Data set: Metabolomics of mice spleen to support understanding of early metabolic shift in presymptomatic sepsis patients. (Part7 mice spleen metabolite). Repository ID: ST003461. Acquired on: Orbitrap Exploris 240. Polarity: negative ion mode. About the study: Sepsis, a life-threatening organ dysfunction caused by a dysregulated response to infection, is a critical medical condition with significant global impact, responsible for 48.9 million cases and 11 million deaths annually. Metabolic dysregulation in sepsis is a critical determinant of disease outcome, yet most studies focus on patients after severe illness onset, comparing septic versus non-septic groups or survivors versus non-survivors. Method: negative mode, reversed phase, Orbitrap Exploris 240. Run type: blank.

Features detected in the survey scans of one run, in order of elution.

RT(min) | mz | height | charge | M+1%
11.79 | 261.881 | 2.7e4 | - | -
11.79 | 218.868 | 2.5e4 | - | -
11.80 | 669.749 | 4.0e4 | - | -
11.80 | 218.952 | 3.6e4 | - | -
11.80 | 159.893 | 3.5e4 | - | -
11.80 | 209.928 | 2.9e4 | - | -
11.80 | 583.810 | 2.4e4 | - | -
11.81 | 622.761 | 4.9e4 | - | -
11.81 | 350.858 | 3.2e4 | - | -
11.81 | 679.705 | 3.1e4 | - | -
11.82 | 289.895 | 5.1e4 | - | -
11.82 | 611.717 | 4.4e4 | - | -
11.82 | 257.920 | 4.1e4 | - | -
11.82 | 216.870 | 4.0e4 | - | -
11.82 | 582.881 | 3.8e4 | - | -
11.82 | 130.984 | 3.5e4 | - | -
11.82 | 318.798 | 3.5e4 | - | -
11.82 | 262.888 | 2.9e4 | - | -
11.83 | 233.890 | 4.1e4 | - | -
11.83 | 162.933 | 3.5e4 | - | -
11.83 | 325.907 | 3.5e4 | - | -
11.83 | 778.711 | 3.3e4 | - | -
11.83 | 384.874 | 3.2e4 | - | -
11.83 | 292.883 | 3.1e4 | - | -
11.83 | 251.914 | 2.7e4 | - | -
11.84 | 463.889 | 3.4e4 | - | -
11.84 | 206.966 | 2.9e4 | - | -
11.84 | 126.905 | 2.3e4 | - | -
11.86 | 102.957 | 3.6e4 | - | -
11.86 | 290.890 | 3.3e4 | - | -
11.86 | 136.872 | 2.8e4 | - | -
11.86 | 407.879 | 2.7e4 | - | -
11.87 | 342.854 | 4.0e4 | - | -
11.87 | 591.762 | 3.6e4 | - | -
11.87 | 451.808 | 3.5e4 | - | -
11.87 | 432.182 | 2.8e4 | - | -
11.88 | 175.962 | 7.6e4 | - | -
11.88 | 619.767 | 4.4e4 | - | -
11.88 | 89.941 | 3.7e4 | - | -
11.88 | 403.849 | 3.0e4 | - | -
11.88 | 204.897 | 2.8e4 | - | -
11.89 | 357.922 | 4.0e4 | - | -
11.89 | 186.934 | 3.5e4 | - | -
11.89 | 199.887 | 3.2e4 | - | -
11.89 | 464.803 | 3.2e4 | - | -
11.89 | 418.845 | 2.9e4 | - | -
11.89 | 388.890 | 2.4e4 | - | -
11.90 | 250.885 | 3.9e4 | - | -
11.90 | 669.750 | 3.6e4 | - | -
11.90 | 340.203 | 2.7e4 | - | -
11.91 | 518.831 | 4.4e4 | - | -
11.91 | 355.849 | 3.7e4 | - | -
11.91 | 579.811 | 3.3e4 | - | -
11.91 | 672.780 | 2.5e4 | - | -
11.92 | 266.897 | 3.6e4 | - | -
11.92 | 178.904 | 3.4e4 | - | -
11.92 | 321.872 | 2.9e4 | - | -
11.92 | 466.834 | 2.5e4 | - | -
11.93 | 271.874 | 4.4e4 | - | -
11.93 | 261.889 | 3.6e4 | - | -
11.93 | 285.853 | 3.5e4 | - | -
11.93 | 178.949 | 2.4e4 | - | -
11.94 | 102.934 | 7.1e4 | - | -
11.94 | 258.890 | 3.3e4 | - | -
11.94 | 314.848 | 3.1e4 | - | -
11.94 | 162.934 | 2.9e4 | - | -
11.95 | 186.113 | 3.2e4 | - | -
11.95 | 178.961 | 3.1e4 | - | -
11.95 | 654.721 | 2.5e4 | - | -
11.96 | 191.932 | 5.6e4 | - | -
11.96 | 306.860 | 3.6e4 | - | -
11.96 | 535.807 | 3.4e4 | - | -
11.96 | 195.855 | 2.8e4 | - | -
11.98 | 308.864 | 3.9e4 | - | -
11.98 | 582.881 | 3.6e4 | - | -
11.98 | 483.792 | 3.5e4 | - | -
11.98 | 611.718 | 2.7e4 | - | -
11.99 | 610.810 | 4.8e4 | - | -
11.99 | 168.836 | 3.4e4 | - | -
11.99 | 522.776 | 2.4e4 | - | -
12.00 | 204.897 | 3.3e4 | - | -
12.00 | 437.814 | 3.3e4 | - | -
12.00 | 141.936 | 3.0e4 | - | -
12.00 | 463.890 | 2.2e4 | - | -
12.01 | 212.921 | 4.8e4 | - | -
12.01 | 89.941 | 3.9e4 | - | -
12.01 | 320.834 | 3.8e4 | - | -
12.01 | 250.884 | 3.5e4 | - | -
12.01 | 418.846 | 3.1e4 | - | -
12.01 | 147.942 | 3.1e4 | - | -
12.01 | 125.870 | 3.0e4 | - | -
12.01 | 722.793 | 3.0e4 | - | -
12.01 | 261.881 | 2.8e4 | - | -
12.02 | 793.690 | 4.0e4 | - | -
12.02 | 488.779 | 3.3e4 | - | -
12.02 | 306.908 | 2.7e4 | - | -
12.03 | 142.929 | 3.5e4 | - | -
12.03 | 327.906 | 3.4e4 | - | -
12.03 | 217.872 | 3.1e4 | - | -
12.03 | 105.017 | 2.6e4 | - | -
12.04 | 403.850 | 3.2e4 | - | -
12.04 | 189.940 | 3.2e4 | - | -
12.04 | 340.203 | 3.2e4 | - | -
12.04 | 211.911 | 2.5e4 | - | -
12.05 | 356.130 | 4.6e4 | - | -
12.05 | 102.957 | 3.2e4 | - | -
12.05 | 748.724 | 3.1e4 | - | -
12.05 | 388.890 | 3.0e4 | - | -
12.06 | 102.934 | 8.7e4 | - | -
12.06 | 550.800 | 4.4e4 | - | -
12.06 | 343.893 | 3.4e4 | - | -
12.06 | 193.839 | 3.1e4 | - | -
12.06 | 344.864 | 3.1e4 | - | -
12.06 | 173.876 | 2.8e4 | - | -
12.06 | 137.896 | 2.7e4 | - | -
12.06 | 454.135 | 2.5e4 | - | -
12.07 | 349.903 | 4.5e4 | - | -
12.07 | 380.922 | 4.2e4 | - | -
12.07 | 466.796 | 3.2e4 | - | -
12.07 | 342.825 | 2.6e4 | - | -
12.08 | 517.779 | 3.7e4 | - | -
12.08 | 221.842 | 3.6e4 | - | -
12.08 | 100.953 | 3.4e4 | - | -
12.08 | 579.810 | 3.3e4 | - | -
12.08 | 276.896 | 3.0e4 | - | -
12.08 | 348.839 | 2.9e4 | - | -
12.10 | 327.831 | 4.9e4 | - | -
12.10 | 224.909 | 4.8e4 | - | -
12.10 | 407.879 | 3.6e4 | - | -
12.11 | 302.874 | 4.3e4 | - | -
12.11 | 231.871 | 4.0e4 | - | -
12.12 | 101.981 | 4.3e4 | - | -
12.12 | 582.881 | 3.3e4 | - | -
12.12 | 744.784 | 3.2e4 | - | -
12.12 | 157.863 | 3.2e4 | - | -
12.12 | 426.829 | 3.1e4 | - | -
12.12 | 114.949 | 3.0e4 | - | -
12.12 | 127.867 | 2.8e4 | - | -
12.12 | 231.939 | 2.5e4 | - | -
12.13 | 121.923 | 4.9e4 | - | -
12.13 | 274.960 | 4.8e4 | - | -
12.13 | 522.776 | 3.7e4 | - | -
12.13 | 217.859 | 3.1e4 | - | -
12.13 | 541.824 | 2.7e4 | - | -
12.13 | 230.905 | 2.7e4 | - | -
12.13 | 168.836 | 2.5e4 | - | -
12.13 | 337.876 | 2.3e4 | - | -
12.14 | 304.915 | 6.0e4 | - | -
12.14 | 192.890 | 5.7e4 | - | -
12.14 | 611.718 | 4.4e4 | - | -
12.14 | 181.907 | 4.0e4 | - | -
12.14 | 318.798 | 3.7e4 | - | -
12.14 | 147.939 | 3.5e4 | - | -
12.14 | 369.878 | 3.1e4 | - | -
12.14 | 181.977 | 3.0e4 | - | -
12.14 | 162.934 | 2.7e4 | - | -
12.14 | 203.074 | 2.2e4 | - | -
12.15 | 198.932 | 5.6e4 | - | -
12.15 | 262.888 | 3.7e4 | - | -
12.15 | 403.850 | 3.3e4 | - | -
12.15 | 657.717 | 2.9e4 | - | -
12.15 | 488.808 | 2.4e4 | - | -
12.16 | 186.934 | 3.7e4 | - | -
12.16 | 154.974 | 3.6e4 | - | -
12.16 | 204.974 | 3.2e4 | - | -
12.16 | 146.898 | 2.9e4 | - | -
12.16 | 538.826 | 2.6e4 | - | -
12.17 | 738.767 | 5.9e4 | - | -
12.17 | 527.808 | 2.5e4 | - | -
12.18 | 146.884 | 3.5e4 | - | -
12.18 | 261.881 | 3.4e4 | - | -
12.19 | 102.934 | 9.1e4 | - | -
12.19 | 474.781 | 4.1e4 | - | -
12.19 | 193.997 | 3.1e4 | - | -
12.19 | 617.767 | 2.5e4 | - | -
12.20 | 117.000 | 3.6e4 | - | -
12.20 | 790.695 | 3.1e4 | - | -
12.20 | 177.952 | 2.3e4 | - | -
12.20 | 344.864 | 2.3e4 | - | -
12.22 | 793.691 | 4.2e4 | - | -
12.22 | 147.935 | 3.9e4 | - | -
12.22 | 468.816 | 3.3e4 | - | -
12.22 | 536.211 | 3.2e4 | - | -
12.22 | 191.946 | 2.9e4 | - | -
12.23 | 233.890 | 4.6e4 | - | -
12.23 | 437.814 | 3.7e4 | - | -
12.23 | 285.853 | 3.4e4 | - | -
12.23 | 218.868 | 3.1e4 | - | -
12.23 | 262.858 | 2.8e4 | - | -
12.23 | 292.884 | 2.6e4 | - | -
12.24 | 350.858 | 4.5e4 | - | -
12.24 | 679.705 | 3.7e4 | - | -
12.24 | 348.839 | 3.0e4 | - | -
12.24 | 206.966 | 2.8e4 | - | -
12.25 | 102.934 | 7.6e4 | - | -
12.25 | 102.957 | 4.5e4 | - | -
12.25 | 176.949 | 4.0e4 | - | -
12.25 | 181.908 | 3.9e4 | - | -
12.25 | 126.905 | 3.1e4 | - | -
12.26 | 158.939 | 5.7e4 | - | -
